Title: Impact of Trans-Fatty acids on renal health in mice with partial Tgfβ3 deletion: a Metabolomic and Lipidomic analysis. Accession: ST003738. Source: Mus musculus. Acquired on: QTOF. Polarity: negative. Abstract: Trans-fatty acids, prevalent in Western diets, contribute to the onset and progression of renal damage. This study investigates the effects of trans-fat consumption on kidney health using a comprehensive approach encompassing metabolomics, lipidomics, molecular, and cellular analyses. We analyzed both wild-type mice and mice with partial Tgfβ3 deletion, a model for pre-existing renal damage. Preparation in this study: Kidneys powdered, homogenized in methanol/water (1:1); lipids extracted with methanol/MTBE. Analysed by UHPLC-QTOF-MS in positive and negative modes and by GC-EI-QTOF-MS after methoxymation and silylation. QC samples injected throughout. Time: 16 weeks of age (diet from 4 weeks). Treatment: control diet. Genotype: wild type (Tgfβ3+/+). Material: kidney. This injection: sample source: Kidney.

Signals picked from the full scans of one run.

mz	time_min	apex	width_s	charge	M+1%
692.378	2.58	1.0e3	22	-	-
526.295	2.59	2.0e3	10	1	41
552.203	2.61	2.4e3	8	-	-
596.356	2.61	1.7e3	11	-	-
597.201	2.61	1.1e3	8	-	-
776.433	2.61	1.1e3	29	-	-
550.316	2.63	1.5e3	9	-	-
642.362	2.63	1.3e3	12	-	-
520.266	2.64	1.8e3	8	-	-
221.970	2.64	1.2e3	9	-	-
417.212	2.66	1.4e3	24	-	-
610.367	2.66	1.0e3	7	-	-
409.237	2.66	1.0e3	13	-	-
738.417	2.68	1.1e3	32	-	-
648.353	2.68	1.0e3	31	-	-
685.253	2.69	2.4e3	12	1	50
640.256	2.69	2.3e3	14	1	39
714.413	2.69	9.8e2	19	-	-
671.275	2.71	1.2e3	11	-	-
708.243	2.71	1.0e3	21	-	-
147.965	2.73	3.2e3	1000	-	-
684.407	2.73	2.1e3	13	1	39
640.378	2.73	1.2e3	10	-	-
632.355	2.73	1.1e3	23	-	-
706.392	2.74	1.7e3	19	-	-
68.996	2.74	1.0e3	9	-	-
754.446	2.76	1.4e3	18	-	-
225.003	2.76	1.2e3	232	-	-
946.528	2.76	1.0e3	69	-	-
138.945	2.76	1.0e3	198	-	-
578.312	2.79	1.9e3	14	-	-
130.888	2.79	1.1e3	114	-	-
460.284	2.81	2.1e3	9	-	-
674.402	2.81	1.0e3	14	-	-
526.294	2.83	2.2e3	9	-	-
734.424	2.83	2.0e3	12	1	34
235.925	2.84	1.6e3	5	-	-
930.534	2.84	1.3e3	95	-	-
546.193	2.86	1.1e3	14	-	-
562.316	2.88	1.0e3	11	-	-
376.951	2.88	9.8e2	154	-	-
391.225	2.89	1.7e3	10	-	-
469.239	2.89	1.3e3	7	-	-
488.163	2.89	1.2e3	4	-	-
620.357	2.91	3.2e3	17	1	42
592.325	2.93	2.9e3	19	-	-
576.331	2.93	2.4e3	10	1	31
281.249	2.93	2.2e3	10	-	-
682.392	2.93	2.0e3	15	1	35
546.282	2.94	1.5e3	9	-	-
635.375	2.94	1.1e3	17	-	-
696.408	2.96	2.1e3	16	1	39
578.219	2.96	1.8e3	9	-	-
665.387	2.96	1.5e3	22	-	-
681.382	2.96	1.1e3	17	-	-
522.285	2.98	1.3e3	23	-	-
578.343	2.98	1.3e3	11	-	-
255.944	2.98	9.4e2	84	-	-
634.372	2.99	2.8e3	20	-	-
676.384	3.01	2.0e3	24	1	51
271.228	3.03	1.6e3	20	-	-
932.547	3.03	1.1e3	83	-	-
685.403	3.04	3.0e3	9	1	45
423.252	3.06	2.3e3	16	-	-
506.325	3.06	1.5e3	12	-	-
353.207	3.06	1.4e3	7	-	-
522.193	3.06	1.4e3	6	-	-
207.978	3.06	9.8e2	48	-	-
235.925	3.08	1.4e3	9	-	-
785.410	3.09	1.2e3	15	-	-
578.085	3.09	9.8e2	88	-	-
592.360	3.11	1.8e3	14	1	39
234.913	3.11	1.1e3	205	-	-
230.956	3.13	1.1e3	303	-	-
712.438	3.13	9.7e2	13	-	-
528.310	3.14	2.2e3	8	1	38
622.371	3.14	1.5e3	15	-	-
466.296	3.14	1.3e3	8	-	-
778.447	3.14	1.1e3	69	-	-
706.427	3.19	3.0e3	27	1	38
365.237	3.19	1.4e3	9	-	-
582.376	3.19	1.3e3	13	-	-
810.476	3.19	1.0e3	32	-	-
704.405	3.19	9.5e2	11	-	-
715.368	3.21	2.4e3	9	1	44
473.283	3.21	9.6e2	65	-	-
580.362	3.23	2.6e3	21	-	-
474.193	3.23	2.3e3	9	1	30
281.966	3.23	1.3e3	101	-	-
678.395	3.23	1.3e3	36	1	39
722.423	3.24	2.0e3	39	1	50
760.438	3.24	1.5e3	32	1	58
702.398	3.24	1.2e3	20	-	-
445.239	3.24	1.1e3	11	-	-
281.964	3.24	1.1e3	16	-	-
710.416	3.24	1.0e3	14	-	-
256.954	3.26	2.1e3	188	-	-
602.347	3.26	1.8e3	23	-	-
628.379	3.28	1.4e3	17	1	37
386.983	3.28	1.2e3	265	-	-
604.359	3.29	1.5e3	17	1	32
554.346	3.29	1.3e3	16	-	-
185.884	3.29	1.2e3	548	-	-
181.978	3.29	9.7e2	84	-	-
431.046	3.31	1.0e3	155	-	-
618.342	3.33	2.4e3	14	1	39
692.411	3.33	2.1e3	21	1	41
256.934	3.33	1.3e3	56	-	-
616.362	3.34	1.3e3	20	1	45
369.012	3.34	1.0e3	137	-	-
151.923	3.36	1.8e3	479	-	-
221.972	3.36	1.5e3	27	-	-
638.400	3.36	1.2e3	23	-	-
724.434	3.36	1.0e3	24	-	-
108.989	3.39	2.2e3	235	-	-
704.410	3.39	1.3e3	51	1	53
456.008	3.39	1.1e3	127	-	-
660.387	3.39	9.4e2	37	-	-
562.316	3.41	1.5e3	16	1	37
906.532	3.41	1.0e3	84	-	-
198.966	3.44	2.9e3	405	-	-
474.192	3.44	2.6e3	8	1	31
466.331	3.44	1.9e3	16	1	31
640.383	3.44	1.8e3	9	1	34
258.915	3.44	9.8e2	19	-	-
708.411	3.46	1.5e3	40	1	49
648.387	3.46	1.3e3	26	-	-
792.463	3.46	1.1e3	21	-	-
738.454	3.48	2.2e3	19	1	49
235.925	3.48	1.8e3	20	-	-
694.415	3.48	9.5e2	17	-	-
147.941	3.48	9.5e2	214	-	-
576.333	3.54	1.1e3	15	-	-
606.376	3.56	2.2e3	22	-	-
628.365	3.58	1.4e3	23	-	-
740.439	3.58	1.1e3	17	-	-
580.327	3.59	9.8e2	9	-	-
458.198	3.59	9.4e2	20	-	-
244.972	3.61	2.0e3	439	-	-
473.307	3.61	1.8e3	15	1	37
739.369	3.63	1.3e3	11	-	-
490.178	3.64	1.5e3	9	-	-
253.999	3.64	1.0e3	132	-	-
253.218	3.66	1.3e3	20	-	-
399.148	3.66	1.1e3	27	-	-
754.448	3.66	1.1e3	30	1	53
640.351	3.68	2.4e3	12	1	50
471.254	3.68	2.0e3	8	-	-
415.192	3.68	1.2e3	25	-	-
445.252	3.68	1.2e3	19	-	-
430.167	3.68	1.2e3	25	-	-
696.378	3.68	9.9e2	11	-	-
636.387	3.69	3.1e3	20	1	45
710.392	3.69	1.9e3	14	1	45
389.195	3.69	1.4e3	26	-	-
564.331	3.71	1.5e3	10	-	-
285.928	3.71	1.0e3	76	-	-
662.403	3.73	1.7e3	25	1	40
716.413	3.74	1.2e3	44	-	-
588.332	3.74	1.2e3	13	-	-
552.368	3.78	1.1e3	20	-	-
581.237	3.78	1.0e3	9	-	-
625.231	3.79	2.0e3	10	1	37
218.869	3.79	1.8e3	255	-	-
473.165	3.79	1.0e3	10	-	-
437.268	3.81	2.9e3	23	1	29
548.297	3.81	2.8e3	11	1	31
623.218	3.81	1.9e3	20	-	-
724.274	3.81	1.4e3	10	-	-
221.975	3.81	1.2e3	12	-	-
678.368	3.81	1.2e3	5	-	-
579.227	3.81	1.0e3	8	-	-
489.208	3.81	9.5e2	6	-	-
580.234	3.83	2.9e3	11	-	-
624.223	3.83	1.6e3	20	-	-
546.282	3.83	1.6e3	18	-	-
678.393	3.83	1.2e3	14	-	-
449.164	3.88	2.3e3	8	-	-
494.160	3.88	1.6e3	9	-	-
439.208	3.88	1.4e3	9	-	-
676.415	3.88	1.4e3	19	-	-
465.208	3.88	1.3e3	9	-	-
441.208	3.89	2.9e3	9	-	-
413.213	3.89	1.8e3	8	-	-
618.217	3.89	1.5e3	8	1	54
480.181	3.89	1.4e3	8	-	-
389.209	3.89	1.1e3	7	-	-
427.229	3.89	9.7e2	9	-	-
425.163	3.91	3.0e3	9	1	27
470.160	3.91	2.3e3	8	1	34
456.182	3.91	2.2e3	8	1	37
680.410	3.91	1.2e3	13	-	-
571.094	3.91	9.8e2	8	-	-
660.386	3.91	9.7e2	17	-	-
668.411	3.94	2.0e3	36	-	-
636.361	3.94	1.9e3	7	-	-
668.287	3.94	9.9e2	20	-	-
746.457	3.98	9.4e2	38	-	-
713.286	3.99	1.1e3	15	-	-
730.428	3.99	1.0e3	60	-	-
